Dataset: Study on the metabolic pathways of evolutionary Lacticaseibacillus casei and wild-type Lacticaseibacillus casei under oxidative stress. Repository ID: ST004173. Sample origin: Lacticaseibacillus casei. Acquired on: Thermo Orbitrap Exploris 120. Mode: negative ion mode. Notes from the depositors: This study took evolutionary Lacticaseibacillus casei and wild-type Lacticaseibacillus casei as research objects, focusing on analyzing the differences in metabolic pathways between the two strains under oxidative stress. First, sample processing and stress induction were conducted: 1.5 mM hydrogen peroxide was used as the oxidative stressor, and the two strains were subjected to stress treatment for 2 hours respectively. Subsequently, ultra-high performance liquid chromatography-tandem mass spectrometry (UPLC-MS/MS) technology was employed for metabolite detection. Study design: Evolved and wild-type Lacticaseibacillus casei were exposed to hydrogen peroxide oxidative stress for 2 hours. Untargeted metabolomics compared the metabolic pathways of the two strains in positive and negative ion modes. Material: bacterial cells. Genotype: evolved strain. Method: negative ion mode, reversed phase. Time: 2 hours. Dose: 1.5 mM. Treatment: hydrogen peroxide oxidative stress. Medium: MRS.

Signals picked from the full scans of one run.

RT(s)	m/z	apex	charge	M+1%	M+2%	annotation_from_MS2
210	608.3416	5.7e6	1	33	6	C28H46N7O8-
210	466.2308	4.3e6	1	26	-	C21H32N5O7-
211	395.1935	1.4e7	1	19	3	C18H27N4O6-
211	370.1618	8.8e6	1	19	-	C16H24N3O7-
211	682.3784	1.7e7	1	35	8	C31H52N7O10-
211	630.2994	8.5e6	1	31	9	C27H44N5O12-
212	762.4161	4.7e6	1	38	10
212	633.3256	1.1e7	1	33	8	C30H45N6O9-
212	548.2364	4.3e6	1	29	5	C25H34N5O9-
212	551.2837	4.1e6	1	26	5	C25H39N6O8-
212	330.2035	3.8e6	1	16	-	C15H28N3O5-
213	89.0244	2.7e7	-	-	-	C3H5O3-
213	753.3792	1.2e7	1	39	11	C33H53N8O12-
213	75.0087	4.0e6	-	-	-
213	512.2727	8.7e6	1	26	4	C23H38N5O8-
213	314.2086	4.1e6	1	17	-	C15H28N3O4-
213	165.0194	4.1e6	-	-	-
213	489.2357	4.0e6	1	27	6	C24H33N4O7-
213	241.1193	1.4e8	1	12	1	C11H17N2O4-
213	483.2461	1.7e7	1	25	4
213	300.1929	5.8e6	1	17	-	C14H26N3O4-
214	277.0961	4.9e6	1	15	33
214	158.0823	7.7e6	1	9	-	C7H12NO3-
214	425.2769	5.3e6	1	26	4
214	774.3320	5.2e6	1	46	11	C35H48N7O13-
215	666.3471	2.1e7	1	34	8	C30H48N7O10-
215	655.2373	7.0e6	1	37	8	C30H35N6O11-
216	730.3787	4.9e6	1	44	10	C35H52N7O10-
216	277.1558	4.1e6	1	16	-
217	489.2721	1.3e7	1	29	5	C25H37N4O6-
217	338.1723	4.5e6	1	17	-	C16H24N3O5-
218	158.0823	3.2e7	1	7	1	C7H12NO3-
219	551.3203	5.7e6	1	31	6
219	172.0980	5.1e6	1	10	-
220	275.1038	3.2e7	1	16	2
220	230.1035	4.7e6	1	11	-
220	719.3714	4.1e6	1	33	9
221	89.0244	2.6e7	-	-	-	C3H5O3-
221	494.2622	2.5e7	1	26	4	C23H36N5O7-
221	131.0714	1.0e8	1	6	1	C6H11O3-
221	763.3978	5.4e6	1	41	12
222	687.4204	3.9e6	1	41	10
222	172.0980	1.3e7	1	9	-
222	340.1877	5.2e6	1	16	-	C16H26N3O5-
222	376.1645	3.7e6	1	20	31
222	503.2878	4.5e6	1	29	4	C26H39N4O6-
222	713.3735	3.8e6	1	36	21
223	749.3522	8.1e6	1	43	13	C38H49N6O10-
223	807.4237	8.1e6	1	39	11
223	314.1147	5.0e6	1	24	3
224	556.3144	8.2e6	1	33	7
224	756.3942	2.5e7	1	46	12
224	89.0244	2.6e7	-	-	-	C3H5O3-
224	851.4499	8.0e6	1	46	13
225	202.1085	1.3e7	1	9	-	C9H16NO4-
225	634.3252	7.5e6	1	38	8	C34H44N5O7-
226	89.0244	2.5e7	-	-	-	C3H5O3-
226	895.4760	6.3e6	1	44	14
226	494.2621	6.0e6	1	24	4	C23H36N5O7-
226	192.0666	5.1e7	1	11	1	C10H10NO3-
226	352.9080	4.7e6	1	14	90
227	939.5020	4.4e6	1	49	19
227	528.2826	4.1e7	1	32	5	C27H38N5O6-
227	75.0087	3.9e6	-	-	-
228	819.4258	2.1e7	1	44	16
230	206.0823	1.1e7	1	12	-	N-acetylphenylalanine, C11H13NO3 [M-H]-
230	612.2887	1.1e7	1	32	6
230	89.0244	2.4e7	-	-	-	C3H5O3-
231	165.0557	3.1e7	1	10	1	C9H9O3-
231	236.0928	1.0e7	1	13	-	C12H14NO4-
231	289.9206	4.1e6	1	9	58
233	195.8110	1.1e7	-	-	-
233	199.8051	6.5e6	-	-	-
233	89.0245	2.4e7	-	-	-	C3H5O3-
233	580.2052	4.1e6	1	33	7	C28H30N5O9-
234	197.8080	1.4e7	-	-	-
235	887.4679	4.5e6	1	51	18
237	89.0244	2.4e7	-	-	-	C3H5O3-
239	187.0976	9.6e6	1	11	-	C9H15O4-
243	89.0244	2.2e7	-	-	-	C3H5O3-
245	89.0245	2.1e7	-	-	-	C3H5O3-
245	193.0507	5.1e6	1	11	-
248	200.0929	4.4e6	1	11	2	C9H14NO4-
250	89.0244	2.2e7	-	-	-	C3H5O3-
250	253.0505	1.1e8	1	17	2
252	89.0244	2.1e7	-	-	-	C3H5O3-
252	201.1134	4.5e6	1	11	-
255	89.0244	2.0e7	-	-	-
258	116.9286	4.1e6	-	-	-
258	89.0245	1.8e7	-	-	-
263	243.0664	8.4e6	1	16	1	C14H11O4-
267	269.0455	1.1e8	1	16	2	C15H9O5-
267	242.1763	8.6e6	1	14	2	C13H24NO3-
268	134.8947	3.9e6	-	-	-
268	116.9286	1.5e7	-	-	-
268	100.9336	7.5e6	-	-	-
269	100.9336	8.1e6	-	-	-
269	329.2333	2.9e7	1	21	3
269	116.9285	1.5e7	-	-	-
270	89.0244	1.7e7	-	-	-
